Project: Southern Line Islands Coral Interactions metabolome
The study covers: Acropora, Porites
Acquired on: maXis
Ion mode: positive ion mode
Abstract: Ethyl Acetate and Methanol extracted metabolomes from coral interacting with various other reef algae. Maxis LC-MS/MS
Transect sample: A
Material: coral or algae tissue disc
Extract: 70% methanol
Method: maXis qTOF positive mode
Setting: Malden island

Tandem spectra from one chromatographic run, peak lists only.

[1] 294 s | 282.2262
  Peak m/z  rel. int.
=====================
  235.1294         29
  224.9652         21
  223.0645         23
  217.1116         23
  215.9167         25
  212.1734         47
  190.9649         28
  184.1369        100
  183.9910         25
  149.0776         27
  137.1272         22
  119.1471         27
  112.1273         27
  107.1053         36

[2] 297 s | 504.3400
  Peak m/z  rel. int.
=====================
  504.3381        100
  501.4388         25
  464.8993         26
  462.0154         25
  430.9847         35
  409.8618         25
  402.8562         46
  393.0252         24
  368.2756         25
  364.8116         24
  339.2417         29
  312.9542         32
  301.9054         31
  193.1081         25

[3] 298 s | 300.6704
  Peak m/z  rel. int.
=====================
  275.0266         71
  260.9643         84
  253.1808        100
  244.1634         71
  233.9905         70
  224.9323         64
  222.1720         87
  220.9322         78
  217.1322         72
  205.0367         64
  199.0614         83
  197.1340         64
  194.9213         81
  185.1484         74

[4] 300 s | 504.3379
  Peak m/z  rel. int.
=====================
  504.3398        100
  492.1357         44
  478.3292         49
  465.1053         48
  448.3839         44
  390.3936         45
  371.2879         41
  365.9683         52
  359.2068         47
  303.8488         46
  300.9206         44
  285.9333         49
  281.0404         49
  136.0804         51

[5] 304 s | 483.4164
  Peak m/z  rel. int.
=====================
  477.7678         41
  412.3471        100
  383.0857         35
  374.8711         38
  370.0118         38
  341.9380         35
  339.8726         35
  337.3004         38
  265.2324         37
  253.1428         35
  241.1898         50
  218.1305         38
  195.1437         35
  158.1059         36

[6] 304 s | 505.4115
  Peak m/z  rel. int.
=====================
  505.4126        100
  454.0962         26
  428.6903         23
  376.6961         21
  362.6593         24
  361.3338         23
  357.2854         22
  321.2195         23
  277.1930         23
  275.1950         21
  226.2148         23
  187.1172         24
  159.1028         22
  154.1186         23

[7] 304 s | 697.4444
  Peak m/z  rel. int.
=====================
  697.4458        100
  695.4730         27
  695.4189         73
  547.1872         29
  534.5730         37
  519.3534         27
  507.9136         32
  457.2446         30
  432.4612         34
  393.9570         33
  378.9207         40
  303.2800         27
  197.1536         42
  185.1240         35

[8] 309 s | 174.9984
  Peak m/z  rel. int.
=====================
  174.9981        100
  166.0717         40
  159.9878         50
  156.9897         50
  150.9719         43
  145.0731         46
  137.0037         44
  117.0855         40
  116.9504         50
  107.0095         41
  105.1084         47
  100.9687         45
   71.9264         50
   66.0893         41

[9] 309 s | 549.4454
  Peak m/z  rel. int.
=====================
  549.4448        100
  488.3500         29
  486.3595         29
  470.9012         37
  461.2798         31
  450.9059         36
  444.3301         30
  421.9868         40
  340.9119         29
  291.0721         38
  253.1301         33
  232.0023         35
  222.1409         30
   95.0246         32

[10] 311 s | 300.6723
  Peak m/z  rel. int.
=====================
  262.1777         34
  249.8946         38
  244.1693        100
  235.0562         40
  231.1708         34
  231.1481         38
  226.0532         38
  223.1805         34
  205.1223         36
  201.1365         38
  195.0825         34
  167.1071         45
  154.1458         39
  107.1009         48

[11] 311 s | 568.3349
  Peak m/z  rel. int.
=====================
  558.8469         40
  542.7914         35
  535.3326         32
  533.2944         32
  523.3118         32
  504.3374         47
  480.5388         32
  383.3002         34
  379.1843         34
  351.2717         87
  278.2146         33
  277.2223        100
  242.1150         35
  173.1586         32

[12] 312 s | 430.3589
  Peak m/z  rel. int.
=====================
  430.3577         69
  413.3466         73
  412.3448         61
  338.3015         68
  337.3068         84
  320.2953        100
  319.2809         93
  227.2164         83
  227.1768         67
  225.1978         88
  213.1934         62
  187.1865         64
  147.1372         66
  131.1074         66

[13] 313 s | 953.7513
  Peak m/z  rel. int.
=====================
  953.7402         11
  937.7017          8
  865.6878          8
  788.9403          9
  746.1252          8
  699.7787          9
  595.2333          8
  522.3106          8
  510.3613         11
  490.3749          8
  489.3700         19
  488.3694        100
  468.4122          8
  231.1028          9

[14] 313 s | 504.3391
  Peak m/z  rel. int.
=====================
  504.3374        100
  502.5270         13
  429.3252         11
  394.4826         12
  336.9434         12
  319.0329         12
  308.3480         12
  306.2057         12
  305.1895         13
  300.2339         12
  299.1725         11
  197.1257         11
  196.1320         14
   97.0907         13

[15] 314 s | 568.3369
  Peak m/z  rel. int.
=====================
  432.2375         11
  431.2580         14
  365.2642          8
  364.2658         13
  352.2675         19
  351.2669         44
  278.2230         25
  277.2188        100
  249.2194         14
  242.0840          8
  231.2086          8
  205.2278          7
  184.0986         12
  137.0800         18

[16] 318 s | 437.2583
  Peak m/z  rel. int.
=====================
  437.2544        100
  415.0604         43
  361.4360         50
  357.8839         50
  333.8813         45
  314.9151         43
  285.1934         51
  219.1548         53
  217.9189         45
  206.0669         52
  173.1560         44
  161.1252         50
  140.1340         47
  130.0649         43

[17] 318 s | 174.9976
  Peak m/z  rel. int.
=====================
  174.9996         27
  156.9860         39
  155.0045         46
  138.9799        100
  137.0247         26
  136.9921         32
  135.0954         28
  134.0102         30
  122.9641         32
  119.0819         36
  116.9499         39
  110.0316         40
  100.9507         37
   94.9121         28

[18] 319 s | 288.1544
  Peak m/z  rel. int.
=====================
  234.1203         33
  219.1208         34
  208.9946         36
  203.1344         35
  201.1104         64
  185.0753         35
  183.0968        100
  145.1469         57
  131.9869         37
  128.9075         33
  121.9839         33
  121.1171         48
  109.0879         33
  103.9687         40

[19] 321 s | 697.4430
  Peak m/z  rel. int.
=====================
  697.4409        100
  695.5567         38
  695.4329         48
  450.8107         26
  447.2930         20
  350.2137         20
  329.1374         21
  309.2154         20
  293.2087         20
  285.2135         18
  277.1797         20
  222.1706         18
  212.1225         17
  140.1623         19

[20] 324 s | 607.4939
  Peak m/z  rel. int.
=====================
  607.4943        100
  549.5084         29
  543.2274         34
  542.5688         32
  480.8225         28
  466.8627         34
  413.2659         34
  404.3598         29
  379.1494         29
  342.2104         37
  157.1131         35
  137.1296         29
  133.1085         30
   97.0768         33

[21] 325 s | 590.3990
  Peak m/z  rel. int.
=====================
  546.3587         42
  544.4384         37
  530.4300         34
  503.3454         90
  495.8962         45
  406.4077         38
  405.3675        100
  363.2414         61
  357.2440         44
  345.3363         34
  293.1541         35
  250.1873         35
  184.0993         42
  173.0513         38

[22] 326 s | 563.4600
  Peak m/z  rel. int.
=====================
  563.4612        100
  560.4033         14
  501.3988         14
  438.2505         13
  433.2604         16
  419.2110         16
  413.3225         15
  404.9524         15
  321.1910         18
  315.2083         22
  277.1765         14
  202.1003         13
  198.0069         15
  120.0962         14

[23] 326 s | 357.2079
  Peak m/z  rel. int.
=====================
  357.2119         68
  308.0300         40
  293.0963        100
  280.0237         36
  276.1724         64
  243.1772         37
  225.2220         41
  203.0485         55
  195.1308         40
  194.1232         43
  182.0603         37
  157.1131         36
  156.0611         62
  119.1015         38

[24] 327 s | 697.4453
  Peak m/z  rel. int.
=====================
  697.4457        100
  695.4264         96
  649.3575         21
  552.1478         23
  535.3787         25
  463.8784         23
  438.2714         23
  432.8793         23
  401.2878         20
  399.0540         30
  288.9570         24
  229.2154         23
  193.7919         21
  135.0745         24

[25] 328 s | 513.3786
  Peak m/z  rel. int.
=====================
  511.3511         42
  447.1920         45
  390.0280         44
  324.0690         42
  315.0529         40
  285.0724         40
  250.2189         39
  211.1843         43
  201.1394         43
  195.0964         42
  184.1003        100
  167.0556         41
  161.1615         39
  145.1210         44

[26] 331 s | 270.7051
  Peak m/z  rel. int.
=====================
  219.1201         92
  210.1183         50
  201.1089        100
  188.1560         52
  181.0797         48
  180.1024         57
  179.0914         66
  167.1225         48
  152.0819         51
  141.1136         49
  141.0670         59
  128.0583         73
  127.0497         67
  121.1201         73

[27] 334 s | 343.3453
  Peak m/z  rel. int.
=====================
  304.3139         21
  296.2225         26
  292.8816         24
  281.1811         21
  241.2693         33
  240.2663        100
  204.9228         20
  184.2017         23
  183.2010         21
  163.0156         21
  156.0570         24
  151.0453         22
  142.0349         20
  121.1127         19

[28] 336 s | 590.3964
  Peak m/z  rel. int.
=====================
  558.4191         35
  544.4300         30
  530.4187         58
  503.3506        100
  446.9058         32
  406.1670         31
  405.3640         86
  383.8925         32
  332.3186         38
  331.3139         44
  260.0937         32
  184.1015         74
  149.1554         32
  147.1301         38

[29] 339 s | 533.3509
  Peak m/z  rel. int.
=====================
  533.3510        100
  449.1556         12
  447.0489         10
  425.3422         13
  423.3618         10
  412.9342         11
  344.2054         13
  335.2138         11
  308.1978         11
  225.0369         11
  214.8592         11
  140.0869         11
  134.0517         11
   79.1025         13

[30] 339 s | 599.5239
  Peak m/z  rel. int.
=====================
  584.4215         37
  556.4967         24
  556.4420         32
  486.0216         27
  475.8989         27
  475.0308         27
  385.1845         32
  379.3011         32
  344.7004         27
  306.2701         41
  305.2539        100
  209.1500         24
  115.0954         26
  104.1189         29

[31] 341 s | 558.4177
  Peak m/z  rel. int.
=====================
  558.4169        100
  516.4228          9
  514.4229         14
  486.4166         11
  471.3807         10
  453.4984         10
  427.3026          9
  311.3261          9
  233.1224         10
  215.1832         11
  191.0970          9
  184.0991         23
  180.1772          9
  107.0992          9

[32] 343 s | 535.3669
  Peak m/z  rel. int.
=====================
  535.3652        100
  533.4097         29
  533.3517         74
  479.2810         31
  442.5362         17
  439.6559         16
  436.0948         19
  402.9002         15
  386.0483         21
  356.8867         16
  333.3017         14
  277.0141         16
  147.0022         23
  123.0546         15

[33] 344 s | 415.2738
  Peak m/z  rel. int.
=====================
  330.2253         39
  315.2119         38
  306.2231         43
  281.1973         40
  279.1750         36
  276.1667         36
  193.0445         34
  190.1022         49
  168.0424         42
  133.0832         43
  119.1027        100
  105.0839         35
   98.9963         37
   98.1111         34

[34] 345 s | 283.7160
  Peak m/z  rel. int.
=====================
  230.1204         83
  224.0854         85
  200.0456         85
  195.1076         78
  194.9380         76
  191.1796         76
  185.1186         97
  171.1087         78
  158.1026         90
  157.0258         78
  137.1156        100
  137.0830         78
  135.0699         83
  121.1171         79

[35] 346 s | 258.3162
  Peak m/z  rel. int.
=====================
  256.2368         69
  252.9895         61
  236.9796         95
  214.2120         81
  213.0657         65
  200.9775         58
  196.9636         76
  171.1373        100
  159.1304         58
  148.9464         64
  143.0472         64
  137.9466         62
  133.1143         96
  107.1016         72

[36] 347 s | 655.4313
  Peak m/z  rel. int.
=====================
  533.3571         45
  435.2639         43
  331.2866         53
  311.3038         66
  279.1982         47
  268.2329         46
  233.2045         87
  199.0783         48
  175.1507         49
  147.1398         52
  145.0712         55
  135.1278         47
  110.1361         56
   97.0415        100

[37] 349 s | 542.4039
  Peak m/z  rel. int.
=====================
  540.4152         11
  481.0320         12
  443.2777         13
  401.2160         10
  316.1420         10
  311.0487         10
  277.2195         15
  277.1864          9
  260.1418         11
  195.1437         12
  185.1088         12
  184.1423          9
  184.1009        100
   73.9150         11

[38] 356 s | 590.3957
  Peak m/z  rel. int.
=====================
  503.3561         42
  485.3368         32
  407.3622         17
  406.3645         34
  405.3597        100
  350.3306         21
  349.3224         32
  332.3161         20
  331.3086         86
  260.0948         18
  184.1001         53
  179.1646         18
  175.1702         22
  173.0466         33

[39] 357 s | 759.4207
  Peak m/z  rel. int.
=====================
  713.4049         29
  700.4635         25
  657.3707         33
  619.1327         27
  551.7550         26
  492.1667         31
  480.3295         26
  455.1700        100
  381.1597         34
  370.9237         26
  325.1054         25
  321.0923         80
  291.1028         25
  133.0098         26

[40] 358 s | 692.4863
  Peak m/z  rel. int.
=====================
  554.1420         63
  543.5337         66
  535.3649         63
  497.0982         66
  437.2591        100
  392.2680         68
  277.7003         69
  261.2524         65
  259.2325         61
  231.2390         62
  225.1862         76
  217.1791         65
  203.0323         61
  127.0880         73

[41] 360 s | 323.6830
  Peak m/z  rel. int.
=====================
  320.2179         30
  294.6898         33
  289.1702         31
  280.1593         33
  268.9702         34
  264.2059         41
  261.1509         38
  260.0327         29
  253.2727         30
  253.2442         33
  179.1680        100
  136.9502         30
  131.1044         30
  107.1023         30

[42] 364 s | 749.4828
  Peak m/z  rel. int.
=====================
  749.4869         64
  650.3013         40
  596.6912         28
  573.3430         31
  537.4117         31
  518.8682         34
  477.3894         27
  453.2324         64
  438.2613        100
  437.2617         72
  337.1517         28
  287.6964         32
  265.2617         28
  191.0943         34

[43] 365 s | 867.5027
  Peak m/z  rel. int.
=====================
  788.4261         18
  754.8170         20
  730.1510         19
  667.3959         17
  533.3405         31
  454.2410         45
  453.2992         22
  453.2341        100
  437.2569         22
  389.2266         16
  387.3126         19
  339.1318         17
  293.1440         16
  104.1190         16

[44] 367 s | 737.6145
  Peak m/z  rel. int.
=====================
  737.6175        100
  735.4205         10
  624.8513         10
  612.5090         12
  529.3671          9
  479.2003          9
  437.2617         14
  387.0658         10
  359.2634          9
  351.0114         10
  328.9497          9
  321.0448         13
  299.1106         10
  164.9476         13

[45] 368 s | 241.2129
  Peak m/z  rel. int.
=====================
  223.1329         35
  216.1859         38
  205.1137         31
  196.1404         34
  191.0420         31
  185.1538         34
  184.1390         34
  171.1309        100
  170.1363         44
  167.0814         29
  129.0522         35
  124.1323         31
  119.9785         35
   82.9708         34

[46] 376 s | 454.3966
  Peak m/z  rel. int.
=====================
  454.4024         31
  376.0012         21
  372.1975         19
  341.9270         24
  198.1666         26
  184.0980        100
  166.0820         35
  138.0612         21
  125.0179         25
  119.1036         20
  104.1225         96
   99.0974         25
   99.0003         19
   95.0615         20

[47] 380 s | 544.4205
  Peak m/z  rel. int.
=====================
  542.4310          8
  526.4008          9
  484.3147         12
  483.3177          9
  467.3686          9
  465.8655          8
  387.2617         10
  252.1715         10
  247.1459          8
  196.1934          8
  184.0997        100
  159.1455          8
  117.0877          9
  104.1194          8

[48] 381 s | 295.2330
  Peak m/z  rel. int.
=====================
  266.0890         54
  214.0431         48
  203.0210         48
  197.1089         46
  179.1713         65
  163.1859         48
  158.9497         51
  151.0957         50
  137.0789        100
  136.9502        100
  131.1044         46
  119.1058         50
  109.0814         46
  104.1230         52

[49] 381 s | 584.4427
  Peak m/z  rel. int.
=====================
  581.4568         10
  544.4529         10
  527.3625         18
  526.3686         50
  525.3618        100
  522.4199         10
  481.3340         13
  425.3440         10
  367.2451         13
  363.1485         11
  314.2162         13
  303.6858         10
  301.2156         10
  184.0989         24

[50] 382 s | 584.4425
  Peak m/z  rel. int.
=====================
  581.4359         12
  527.3680         14
  526.3673         34
  525.3614        100
  481.3220         18
  423.2758         11
  421.6884         12
  375.2955         13
  349.1902         12
  321.1696         11
  304.7029         13
  304.2028         14
  279.2349         11
  273.1648         11

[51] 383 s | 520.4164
  Peak m/z  rel. int.
=====================
  446.9101         11
  437.3760         11
  419.3007         11
  403.2719         11
  391.9527         11
  359.0522         13
  282.1829         12
  265.1774         13
  235.1997         12
  184.1001        100
  165.8231         14
  165.0141         12
  117.0123         11
  104.1219         26

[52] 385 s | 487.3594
  Peak m/z  rel. int.
=====================
  487.3622        100
  431.3140          7
  375.2219          8
  350.0127         11
  325.1449          8
  321.2089          7
  259.1220          8
  237.1114          7
  223.1656          8
  202.0890          8
  178.1364          8
  139.0546          8
  116.1012          8
  104.1203         21

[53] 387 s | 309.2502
  Peak m/z  rel. int.
=====================
  251.1232         48
  237.0133         54
  211.0002         48
  205.0197         57
  196.9497         55
  193.1552         51
  157.0956         64
  145.9759         54
  137.0791         92
  136.9479         68
  122.0784         52
  118.9842         50
  105.0880        100
   91.0680         50

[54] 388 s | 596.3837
  Peak m/z  rel. int.
=====================
  547.5458         21
  534.3458         30
  510.3354         34
  509.3391         29
  503.8398         19
  489.3080         19
  429.3665         21
  411.3471         36
  389.3637         34
  305.2765         19
  253.1713         22
  208.0288        100
  205.1993         22
  104.1210         48

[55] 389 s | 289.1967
  Peak m/z  rel. int.
=====================
  249.2194        100
  233.1847         88
  192.9782         65
  184.1001         66
  174.9338         63
  159.1279         66
  156.9784         60
  148.0611         72
  133.1066         75
  131.0152         66
  120.0941         60
  118.9364         69
  113.0124         72
  109.0588         71

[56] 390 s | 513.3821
  Peak m/z  rel. int.
=====================
  513.3802        100
  348.2312         16
  335.1628         16
  317.2578         16
  304.6890         15
  265.9948         16
  219.0369         15
  213.1704         16
  209.1126         16
  184.1045         14
  177.1946         15
  123.1121         15
  121.0798         15
  104.1193         24

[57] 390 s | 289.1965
  Peak m/z  rel. int.
=====================
  249.2269        100
  244.9603         46
  243.1196         45
  239.0063         50
  238.1577         46
  227.0633         44
  207.9140         50
  176.0703         45
  154.9674         44
  153.0062         45
  131.0634         54
  131.0191         86
  113.0169         48
  104.1332         49

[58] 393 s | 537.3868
  Peak m/z  rel. int.
=====================
  537.3826        100
  534.4075         32
  483.7294         31
  475.3650         42
  421.2676         33
  380.2316         28
  372.2859         32
  353.0430         30
  288.1186         40
  273.1583         33
  270.2579         28
  219.1018         28
  208.0978         32
  155.0699         29

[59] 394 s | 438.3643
  Peak m/z  rel. int.
=====================
  371.2573          2
  364.3166          4
  303.1657          2
  291.6974          2
  285.3395          7
  284.3367         20
  268.3282          3
  267.3259         23
  266.3242        100
  179.1705          2
  155.0326         10
  142.0458          4
  109.1191          2
   98.9976          4

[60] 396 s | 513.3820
  Peak m/z  rel. int.
=====================
  513.3821        100
  462.2252         30
  457.3469         22
  433.2563         42
  353.9673         32
  350.6684         25
  339.3445         22
  332.1995         28
  266.3195         47
  241.2764         22
  209.0406         27
  178.1311         37
  121.0820         22
  104.1218         23

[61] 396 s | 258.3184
  Peak m/z  rel. int.
=====================
  256.2496         27
  218.0512         21
  198.9533         17
  184.1396         24
  183.9452         21
  181.1028         28
  172.1378         29
  171.1315         33
  169.9494         17
  154.9650         87
  136.9507         68
  118.9371        100
  116.9478         19
   97.9771         18

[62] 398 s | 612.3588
  Peak m/z  rel. int.
=====================
  609.3868         39
  582.4903         47
  526.3085         41
  525.2953         59
  507.2922        100
  505.2834         59
  483.3574         38
  407.2509         36
  355.3393         39
  317.1834         40
  243.2127         44
  205.0966         52
  200.0259         36
  141.1121         38

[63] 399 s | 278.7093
  Peak m/z  rel. int.
=====================
  269.7020         28
  261.1961         26
  258.0789         19
  255.0281         28
  240.0627         19
  237.0183         28
  226.0490         25
  210.9970         19
  192.9877         17
  184.1005        100
  162.9709         18
  125.0170         27
  113.0071         42
  104.1223         37

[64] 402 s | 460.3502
  Peak m/z  rel. int.
=====================
  418.3042         23
  417.3000        100
  402.3172         16
  400.2936         20
  399.2789         16
  395.7013         23
  337.3239         16
  249.1149         16
  243.1134         15
  195.0298         34
  177.0173         75
  149.0534         19
  120.9829         27
   91.0678         20

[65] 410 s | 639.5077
  Peak m/z  rel. int.
=====================
  639.5024        100
  637.3672         13
  597.3333         15
  553.2822         12
  531.3195         10
  504.4248         10
  472.8600         11
  451.3858          9
  445.3323         14
  439.2263          9
  407.1947          9
  361.3089          9
  307.6704          9
  104.1219         24

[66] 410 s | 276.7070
  Peak m/z  rel. int.
=====================
  274.2054         41
  241.0434        100
  231.0241         44
  219.1401         55
  215.0227         35
  194.9936         53
  184.1018         35
  181.1001         37
  179.1713         35
  162.9673         37
  149.0461         55
  131.0612         35
  104.1225         68
   95.1003         37

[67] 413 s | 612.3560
  Peak m/z  rel. int.
=====================
  612.3475         33
  551.3858         27
  526.3076         46
  525.3093        100
  507.2941         86
  499.5554         26
  439.2888         30
  381.9141         26
  372.1131         26
  294.1502         24
  277.2362         31
  206.8965         27
  165.1931         24
  106.0594         24

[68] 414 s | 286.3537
  Peak m/z  rel. int.
=====================
  269.1727         36
  244.9759         39
  201.1156         36
  191.0479         35
  156.0571         33
  149.1530         36
  131.0222        100
  119.0329         39
  118.0481         42
  108.1068         41
  107.1015         35
   98.9904         37
   97.0435         36
   69.9866         34

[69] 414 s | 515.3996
  Peak m/z  rel. int.
=====================
  515.3973        100
  501.2028          6
  499.3686          6
  459.3455          6
  446.4138          6
  368.9330          6
  323.2634          6
  262.1361          6
  240.9643          6
  164.9476          6
  136.0990          7
  123.0988          7
  104.1314          7
  104.1242          6

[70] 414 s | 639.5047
  Peak m/z  rel. int.
=====================
  639.5069        100
  637.5582         25
  544.2347         16
  453.3078         24
  393.3095         18
  375.2567         16
  365.1900         22
  354.2970         15
  293.1781         14
  286.3547         15
  246.1799         14
  220.9903         16
  129.0839         15
  111.1012         14

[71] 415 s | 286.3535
  Peak m/z  rel. int.
=====================
  249.1526         30
  207.9112         29
  203.9723         28
  190.1874         32
  185.1603         28
  173.1587         32
  155.0839         33
  142.1559         29
  142.0183         30
  134.0817         31
  131.0209        100
  126.0624         29
  109.1149         29
   93.0808         28

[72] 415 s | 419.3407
  Peak m/z  rel. int.
=====================
  419.3398        100
  389.3270         11
  354.0947          7
  335.1993          8
  331.2425         10
  297.1037          8
  293.1828         11
  270.2023          9
  223.1716          8
  210.0434          9
  208.0231          7
  173.8902          7
  153.0777          7
  142.0790          7

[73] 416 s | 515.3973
  Peak m/z  rel. int.
=====================
  515.3953        100
  507.5370         17
  499.4620         19
  463.2829         20
  411.3301         18
  384.7706         23
  376.3371         17
  364.2342         18
  311.2524         17
  273.1550         17
  185.0810         18
  179.1261         17
  107.9826         17
   95.0965         20

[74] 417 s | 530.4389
  Peak m/z  rel. int.
=====================
  482.2422         35
  472.3634         47
  471.3563        100
  409.2336         40
  385.3331         32
  336.2022         33
  335.2794         34
  317.3430         33
  302.0923         35
  240.9489         32
  234.0137         34
  184.1018         39
  135.0723         35
   93.8911         33

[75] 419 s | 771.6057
  Peak m/z  rel. int.
=====================
  771.6044         92
  663.9707         47
  645.6401         61
  576.4308         49
  527.4181         39
  485.9033         42
  419.2526        100
  405.2851         48
  396.2638         41
  375.3098         76
  365.1921         42
  361.2809         47
  340.9451         40
  258.1809         47

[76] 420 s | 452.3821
  Peak m/z  rel. int.
=====================
  436.3485         21
  351.2464         20
  338.2015         21
  322.2943         19
  315.2040         31
  298.3549         33
  281.3429         24
  280.3415        100
  266.1897         19
  240.2295         20
  191.1328         19
  180.0169         19
  137.0784         19
  102.0677         19

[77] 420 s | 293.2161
  Peak m/z  rel. int.
=====================
  260.9612         70
  255.0815         57
  253.0004         58
  238.1086         70
  218.1130         60
  208.0662         65
  181.1162         60
  179.0249         58
  163.9751         63
  161.1632         78
  161.1177         82
  153.0432         67
  139.0288        100
   91.0640         73

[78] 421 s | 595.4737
  Peak m/z  rel. int.
=====================
  595.4746        100
  509.3459          8
  506.3636         11
  505.3661         11
  488.3705          9
  422.0442          9
  421.3748          9
  408.3810         13
  350.3293          9
  334.3286          8
  333.3256         17
  208.0287         15
  184.1009         20
  173.0443         10

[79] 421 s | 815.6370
  Peak m/z  rel. int.
=====================
  815.6454        100
  720.2029         24
  685.4940         27
  655.5350         23
  561.1503         27
  506.4032         27
  476.4245         21
  419.2478         22
  321.2946         26
  317.2224         23
  251.1674         21
  241.1219         22
  134.1116         20
  104.1230         21

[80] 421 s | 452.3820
  Peak m/z  rel. int.
=====================
  386.6979         32
  329.1736         27
  314.1774         28
  306.8540         32
  293.9932         27
  280.3446        100
  205.1081         25
  188.7927         26
  185.0077         27
  179.1341         25
  165.1215         26
  155.0269         29
  149.1530         26
  137.1529         27

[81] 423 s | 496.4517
  Peak m/z  rel. int.
=====================
  496.4563         74
  488.5394         20
  337.1993         19
  334.2816         19
  313.3770         21
  291.2736         20
  287.3589         22
  270.1794         23
  268.2460         19
  261.1960         22
  254.1795         22
  184.1031         42
  104.1203        100
   88.1026         20

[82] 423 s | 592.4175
  Peak m/z  rel. int.
=====================
  574.5256         46
  573.4956         46
  408.3948         61
  407.3737        100
  369.9240         48
  331.3113         46
  290.2544         53
  283.2706         44
  251.2274         48
  247.2367         47
  173.1508         49
  171.1478         46
  130.0105         43
  127.1621         43

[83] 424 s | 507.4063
  Peak m/z  rel. int.
=====================
  507.4052        100
  505.4132         24
  460.2461          9
  438.0299          7
  429.3831          7
  403.2920          7
  345.0221          6
  323.9008          8
  306.9007          6
  289.0755          8
  234.1538          8
  215.1716          9
  168.1044          7
  149.1214          7

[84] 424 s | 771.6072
  Peak m/z  rel. int.
=====================
  771.6100        100
  769.7759         16
  681.2740         18
  652.9741         16
  628.1396         19
  568.8243         19
  405.2209         21
  392.3695         22
  377.2837         15
  359.2479         15
  321.2054         25
  267.1583         18
  227.1769         18
   95.1042         17

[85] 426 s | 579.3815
  Peak m/z  rel. int.
=====================
  491.9637          6
  460.3699          7
  401.0726          7
  303.1866          7
  302.1915         29
  301.1862        100
  268.0733          6
  251.1611          6
  245.1099         10
  238.2223          7
  187.1772          6
  175.0540          7
  174.0478          6
  102.0838          8

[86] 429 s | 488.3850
  Peak m/z  rel. int.
=====================
  463.3386          7
  447.3393         17
  446.3387         19
  445.3361        100
  429.3542          9
  427.3230         14
  365.3549         17
  272.0574          7
  214.0461          7
  195.0308         17
  177.0185         63
  122.0873          6
  120.9828         11
  105.1268          8

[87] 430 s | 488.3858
  Peak m/z  rel. int.
=====================
  488.3838          8
  479.3254          7
  447.3439          7
  446.3400         38
  445.3373        100
  427.3237         12
  419.2357          6
  294.3590          7
  195.0349          6
  192.9847          8
  178.0222          6
  177.0178         46
  146.0174          8
  120.9845          9

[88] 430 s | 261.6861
  Peak m/z  rel. int.
=====================
  244.9978         49
  236.9858         58
  201.1140         57
  200.1695         50
  191.0668         51
  191.0200         64
  189.0663         55
  178.1099         51
  173.9953         63
  172.9754         54
  137.1180         62
  136.9508        100
  125.0432         52
  119.1030         76

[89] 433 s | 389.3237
  Peak m/z  rel. int.
=====================
  389.3238         67
  343.1944         66
  331.2534         59
  317.2295         59
  294.3619         66
  274.9937         66
  269.0160         58
  259.1829         75
  209.0867         59
  199.2216         62
  191.1301         73
  172.9780         91
  149.0485         65
  136.9494        100

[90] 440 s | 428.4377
  Peak m/z  rel. int.
=====================
  428.4386        100
  415.3972         58
  411.4997         52
  408.3242         44
  389.3052         56
  284.2229         41
  274.0011         45
  266.2027         45
  208.0404         38
  165.1216         45
  144.1242         38
  137.0760         39
  136.9549         38
  103.0574         43

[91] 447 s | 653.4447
  Peak m/z  rel. int.
=====================
  653.4399        100
  636.5786         29
  635.4428         49
  594.4219         40
  593.4271         48
  593.4133         30
  591.3986         29
  575.4020         35
  550.2631         33
  549.2541         52
  532.4555         34
  349.2281         34
  323.2205         30
  309.2503         43
